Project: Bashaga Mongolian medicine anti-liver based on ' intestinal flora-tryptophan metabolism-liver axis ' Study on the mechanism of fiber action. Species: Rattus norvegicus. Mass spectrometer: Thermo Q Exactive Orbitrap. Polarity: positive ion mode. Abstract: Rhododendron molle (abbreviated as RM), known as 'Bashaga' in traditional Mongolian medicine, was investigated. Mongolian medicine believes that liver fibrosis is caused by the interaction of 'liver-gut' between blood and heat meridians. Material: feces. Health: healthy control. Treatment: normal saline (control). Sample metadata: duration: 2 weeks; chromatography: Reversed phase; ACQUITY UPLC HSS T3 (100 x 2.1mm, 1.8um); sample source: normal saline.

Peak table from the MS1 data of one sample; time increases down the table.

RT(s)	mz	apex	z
170	295.2018	2.8e5	-
170	370.1974	2.8e5	-
170	348.1925	2.3e5	-
170	154.9972	2.0e5	-
172	230.0486	2.0e6	-
172	324.2175	1.9e6	-
172	158.0274	1.6e6	-
172	116.0711	1.4e6	-
172	171.9933	1.3e6	-
172	303.0067	1.2e6	-
172	305.1711	1.0e6	-
172	313.1397	8.3e5	-
172	245.1613	7.7e5	-
172	305.1498	7.3e5	-
172	249.1235	7.1e5	-
172	327.1919	6.8e5	-
172	285.1812	6.4e5	-
172	381.2277	6.2e5	-
172	286.1766	6.0e5	-
172	105.0705	5.7e5	-
172	183.1021	5.5e5	-
172	328.1870	5.0e5	-
172	235.1445	5.0e5	-
172	264.1597	4.5e5	-
172	366.2028	4.2e5	-
172	324.1557	3.6e5	-
172	167.9989	3.5e5	-
172	192.1022	3.3e5	-
172	316.1872	3.2e5	-
172	367.1509	3.2e5	-
172	222.1492	3.2e5	-
172	358.1976	3.1e5	-
172	338.2077	3.0e5	-
172	252.1597	3.0e5	-
172	333.1449	2.9e5	-
172	191.0707	2.4e5	-
172	396.2134	2.3e5	-
172	174.9538	2.3e5	-
172	332.1609	2.3e5	-
174	248.1497	2.0e6	-
174	109.0230	1.6e6	-
174	198.1129	1.3e6	-
174	328.2236	1.1e6	-
174	199.9757	9.1e5	-
174	180.9902	8.8e5	-
174	195.9938	7.8e5	-
174	285.1086	6.9e5	-
174	199.9882	6.9e5	-
174	172.9568	6.5e5	-
174	316.2235	5.9e5	-
174	178.9910	5.9e5	-
174	227.1758	3.6e5	-
174	303.1349	3.3e5	-
174	215.0918	3.3e5	-
174	383.1817	3.3e5	-
174	337.1401	3.2e5	-
174	138.4803	2.6e5	-
174	113.0173	2.5e5	-
176	385.1763	2.2e6	-
176	335.1606	1.5e6	-
176	190.1343	1.4e6	-
176	134.0968	9.2e5	-
176	265.0825	6.0e5	-
176	115.0759	4.5e5	-
176	278.1141	4.4e5	-
176	311.1066	3.7e5	-
176	287.1395	2.5e5	-
178	220.1548	1.4e6	-
178	249.1601	1.2e6	-
178	495.2976	1.2e6	-
178	223.1081	1.1e6	-
178	260.1034	7.6e5	-
178	288.1922	7.6e5	-
178	321.1812	6.4e5	-
178	321.1450	6.3e5	-
178	337.1762	6.1e5	-
178	273.1811	5.0e5	-
178	382.1976	3.0e5	-
178	188.1650	3.0e5	-
178	225.1601	2.7e5	-
178	340.2124	2.2e5	-
180	286.1442	1.9e6	-
180	247.1081	1.3e6	-
180	333.1812	9.3e5	-
180	216.1235	7.8e5	-
180	155.9909	5.8e5	-
180	266.1756	5.3e5	-
180	277.1187	4.5e5	-
180	334.1762	4.3e5	-
180	311.1967	4.3e5	-
180	326.1713	3.9e5	-
180	261.1239	3.8e5	-
180	301.1194	2.3e5	-
180	246.1706	2.0e5	-
180	199.1809	1.7e5	-
183	235.1117	1.9e6	-
183	349.1762	1.8e6	-
183	493.2815	1.5e6	-
183	391.1867	1.2e6	-
183	217.0975	1.1e6	-
183	137.0600	1.1e6	-
183	315.1662	8.9e5	-
183	211.1081	8.7e5	-
183	285.1237	8.6e5	1
183	229.0975	8.1e5	-
183	164.0708	8.1e5	-
183	247.1443	6.6e5	-
183	183.0656	5.9e5	-
183	498.2814	5.3e5	-
183	211.1696	5.2e5	-
183	236.1649	4.8e5	-
183	212.1284	4.7e5	-
183	347.1628	4.4e5	-
183	308.1861	4.2e5	-
183	342.2391	4.1e5	-
183	322.1764	3.2e5	-
183	304.2122	2.7e5	-
183	274.2017	2.7e5	-
183	317.1501	2.7e5	-
183	394.1974	2.6e5	-
185	194.1179	2.3e6	-
185	387.1563	1.9e6	-
185	248.1396	1.6e6	-
185	307.9854	1.6e6	-
185	114.0919	1.5e6	-
185	322.2016	1.4e6	-
185	344.0333	1.2e6	-
185	330.2389	1.0e6	-
185	144.0447	9.1e5	-
185	148.0395	8.9e5	-
185	161.0474	8.6e5	-
185	405.8070	7.8e5	-
185	343.0252	7.1e5	-
185	359.2289	7.0e5	-
185	262.1191	6.6e5	-
185	251.1756	6.3e5	-
185	355.2229	6.2e5	-
185	313.1629	5.7e5	-
185	346.2334	5.2e5	-
185	288.1710	5.2e5	-
185	323.1968	3.5e5	-
185	345.0976	3.4e5	-
185	301.0857	2.9e5	-
185	241.1072	2.8e5	-
187	362.2418	8.7e5	-
187	342.2026	4.8e5	-
187	289.1184	4.7e5	-
187	202.0865	3.3e5	-
189	130.1543	1.6e6	-
189	207.1383	8.7e5	-
189	239.1028	7.6e5	-
191	520.2814	1.6e6	-
191	439.1868	1.4e6	-
191	225.1488	1.3e6	-
191	344.2546	1.3e6	-
191	222.0764	1.3e6	-
191	232.1911	1.2e6	-
191	274.1077	1.0e6	-
191	297.1126	9.7e5	-
191	178.0502	7.8e5	-
191	382.1316	7.4e5	-
191	381.1918	6.4e5	-
191	336.1922	6.4e5	-
191	380.2185	6.0e5	-
191	316.2122	5.4e5	-
191	375.1921	5.0e5	-
191	234.1491	4.9e5	-
191	125.0601	4.3e5	-
191	219.1132	3.7e5	-
191	289.1551	3.5e5	-
191	347.1970	3.1e5	-
191	430.3001	2.5e5	-
193	253.1802	2.1e6	-
193	336.2384	1.7e6	-
193	267.1207	1.7e6	-
193	411.2858	1.6e6	1
193	165.9832	1.5e6	-
193	152.9952	1.5e6	-
193	243.1231	1.4e6	-
193	197.0812	1.1e6	-
193	283.1156	8.4e5	-
193	217.1592	7.2e5	-
193	269.1372	5.3e5	-
193	409.2705	5.2e5	-
193	318.1816	4.1e5	-
193	151.0757	4.0e5	-
193	268.1661	3.8e5	-
193	433.3275	3.2e5	-
193	110.5191	2.6e5	-
193	161.0600	2.3e5	-
193	160.0760	2.0e5	-
193	155.9875	1.9e5	-
195	251.1645	1.7e6	-
195	177.1278	1.6e6	-
195	181.1227	1.4e6	-
195	144.1750	1.3e6	-
195	149.1328	9.4e5	-
195	131.0859	9.0e5	-
195	482.2868	4.8e5	-
195	166.9910	4.5e5	-
195	405.2253	3.5e5	-
195	180.0659	3.2e5	-
197	462.2889	2.1e6	-
197	149.0964	1.1e6	-
197	466.2919	1.0e6	-
197	252.1598	1.0e6	-
197	225.1236	9.5e5	-
197	167.1070	9.1e5	-
197	378.2392	9.0e5	-
197	577.3351	9.0e5	-
197	475.3401	9.0e5	-
197	150.0586	8.9e5	-
197	417.1574	5.4e5	-
197	487.3499	5.1e5	-
197	329.2116	3.2e5	-
199	164.5230	2.0e6	-
199	287.0116	1.7e6	-
199	147.1171	1.3e6	-
199	717.4673	1.2e6	-
199	286.2380	9.8e5	-
199	250.1804	9.4e5	-
199	407.7931	9.3e5	-
199	324.0896	8.0e5	-
199	283.1548	5.7e5	-
199	165.1278	5.1e5	-
199	266.1753	3.9e5	-
199	153.0913	3.9e5	-
199	163.0756	3.7e5	-
199	304.1910	3.4e5	-
199	249.1124	2.6e5	-
199	464.2762	2.4e5	-
201	225.1125	2.1e6	-
201	338.0688	1.8e6	-
201	207.1019	1.2e6	-
201	165.0913	9.9e5	-
201	315.1230	9.6e5	-
201	209.1539	8.3e5	-
201	169.0763	7.8e5	-
201	137.0964	7.6e5	-
201	151.1121	7.6e5	-
201	175.1121	6.7e5	-
201	208.0971	6.5e5	-
201	189.0913	6.3e5	-
201	303.2330	5.9e5	-
201	223.1332	5.6e5	-
201	117.0704	3.8e5	-
201	265.1913	3.6e5	-
201	223.0968	3.4e5	-
201	195.1020	3.2e5	-
201	177.0913	2.7e5	-
201	143.0858	2.1e5	-
203	119.0860	1.4e6	-
203	340.5941	1.4e6	-
203	177.1641	1.1e6	-
203	266.1390	8.6e5	-
203	161.0964	8.5e5	-
203	379.3064	7.4e5	-
203	227.1645	7.1e5	-
203	260.2223	6.4e5	-
203	265.1439	5.7e5	-
203	191.1433	4.8e5	-
203	163.1484	4.8e5	-
203	329.1026	3.5e5	-
203	291.1706	3.4e5	-
203	265.1053	3.2e5	-
206	203.1434	2.3e6	-
206	450.2968	2.3e6	-
206	159.1171	2.0e6	-
206	331.1181	1.8e6	-
206	394.2803	1.3e6	-
206	237.1488	1.1e6	-
206	255.2109	1.1e6	-
206	205.1591	1.1e6	-
206	145.1015	1.0e6	-
206	255.1594	1.0e6	-
206	196.0172	1.0e6	-
206	231.1382	9.9e5	-
206	253.1438	9.8e5	-
206	158.1906	9.6e5	-
206	187.1485	9.0e5	-
206	116.1075	8.4e5	-
206	235.1332	7.4e5	-
206	446.2945	7.3e5	-
206	532.2692	6.7e5	-
206	293.1861	5.6e5	-
206	193.0863	5.1e5	-
206	374.2443	5.1e5	-
206	651.3027	5.0e5	-
206	173.1329	4.4e5	-
206	341.1024	4.3e5	-
206	193.1592	4.3e5	-
206	330.2642	4.1e5	-
206	299.1850	3.6e5	-
206	185.1329	3.2e5	-
206	966.1786	3.1e5	-
206	185.1176	2.9e5	-
206	312.1809	2.3e5	-
206	115.0547	2.1e5	-
208	234.2067	2.1e6	-
208	311.0917	1.2e6	-
208	390.2854	9.2e5	-
208	346.2591	9.2e5	-
208	365.1959	8.3e5	-
208	385.2209	7.1e5	-
208	303.1707	7.0e5	-
208	625.3600	5.6e5	-
208	161.1328	5.0e5	-
208	271.1542	5.0e5	-
208	345.2276	4.0e5	-
208	379.1749	4.0e5	-
208	435.2866	3.7e5	-
208	214.2168	3.4e5	-
208	279.2071	2.6e5	-
208	313.1638	2.4e5	-
208	147.0443	1.9e5	-
210	226.1077	2.0e6	-
210	150.0917	1.4e6	-
210	439.3176	8.8e5	-
210	313.2376	8.6e5	-
210	349.2587	7.4e5	-
210	205.0864	6.6e5	-
210	467.0908	5.7e5	-
210	207.0656	5.5e5	-
210	289.1802	5.5e5	-
210	135.0808	5.5e5	-
210	175.1485	5.0e5	-
210	363.2172	4.5e5	-
210	133.0651	4.2e5	-
210	489.3072	3.6e5	-
210	347.1857	2.8e5	-
212	591.3181	2.1e6	1
212	385.0373	1.9e6	-
212	426.0639	1.7e6	-
212	445.2338	1.4e6	-
212	229.1438	1.1e6	-
212	383.2048	1.0e6	-
212	448.2806	8.4e5	-
212	307.1908	8.3e5	1
212	241.1437	7.7e5	-
212	371.2419	7.6e5	-
212	331.2482	7.5e5	-
212	149.0600	7.3e5	-
212	168.1023	6.8e5	-
212	317.2114	6.3e5	-
212	335.1856	6.2e5	-
212	288.2173	5.9e5	-
212	432.2969	5.4e5	-
212	273.1688	4.5e5	-
212	427.2317	4.4e5	-
212	292.1991	4.1e5	-
212	291.1343	4.1e5	-
212	123.0809	3.4e5	-
212	381.1901	2.9e5	-
212	343.2118	2.7e5	-
212	257.1751	2.7e5	-
212	179.1434	2.7e5	-
212	416.3010	2.7e5	-
212	428.3012	2.7e5	-
212	157.1015	2.4e5	-
212	309.1317	2.3e5	-
212	399.1464	2.2e5	-
212	337.1635	2.1e5	-
214	621.2923	1.5e6	-
214	430.3170	1.1e6	-
214	188.0710	8.8e5	-
214	215.1434	3.5e5	-
214	189.1277	2.8e5	-
214	127.0757	2.0e5	-
216	251.1282	8.3e5	-
216	247.1333	4.9e5	-
216	205.1227	3.8e5	-
216	171.1020	3.7e5	-
216	233.1176	3.3e5	-
218	284.0585	1.7e6	-
218	347.2433	1.5e6	-
218	474.2608	1.3e6	-
218	411.1919	1.3e6	-
218	319.2270	9.7e5	-
218	329.2326	9.5e5	-
218	273.2216	7.4e5	-
218	464.3126	6.5e5	-
218	247.1697	6.5e5	-
218	472.2437	6.3e5	-
218	283.1908	5.3e5	-
218	147.0807	5.3e5	-
218	217.1227	5.2e5	-
218	125.0965	5.1e5	-
218	301.2166	5.1e5	-
218	436.2695	4.9e5	-
218	375.2649	4.5e5	-
218	373.1291	4.4e5	-
218	417.2756	4.0e5	-
218	501.3204	4.0e5	-
218	401.1619	3.8e5	-
218	123.1172	3.8e5	-
218	245.1540	3.6e5	-
218	289.1437	3.5e5	-
218	303.1597	3.4e5	-
218	303.1959	2.9e5	-
218	425.2690	2.8e5	-
